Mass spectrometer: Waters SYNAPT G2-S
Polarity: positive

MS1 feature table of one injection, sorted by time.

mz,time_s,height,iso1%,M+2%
157.0801,690,7.4e2,-,-
181.1340,690,5.5e2,-,-
239.1490,690,5.1e2,-,-
195.1857,690,4.7e2,-,-
371.0658,690,4.5e2,-,-
326.1958,690,4.0e2,-,-
340.1962,694,8.8e2,-,-
342.0184,694,6.5e2,-,-
354.1750,694,6.1e2,-,-
146.9806,694,4.5e2,-,-
331.2017,694,4.5e2,-,-
328.2085,694,4.5e2,-,-
600.4652,694,4.0e2,-,-
250.9418,694,3.6e2,-,-
200.1405,694,3.2e2,-,-
151.0972,694,2.9e2,-,-
170.0932,697,1.1e3,-,-
265.0377,697,7.3e2,-,-
200.1280,697,7.3e2,-,-
223.0449,697,6.8e2,-,-
166.1591,697,6.3e2,-,-
177.1133,697,6.1e2,-,-
119.0888,697,5.3e2,-,-
343.0147,697,5.2e2,-,-
148.0964,697,4.5e2,-,-
353.1879,697,4.2e2,-,-
310.2182,697,3.0e2,-,-
282.1543,702,1.0e3,-,-
206.0356,702,8.5e2,-,-
401.2375,702,7.3e2,-,-
786.5991,702,5.5e2,-,-
204.1133,702,5.3e2,-,-
256.2628,702,3.8e2,-,-
156.1025,706,1.2e3,-,-
837.2426,706,1.0e3,-,-
471.1833,706,9.1e2,-,-
297.1439,706,7.9e2,-,-
689.1964,706,6.8e2,-,-
400.2172,706,6.7e2,-,-
384.2201,706,4.7e2,-,-
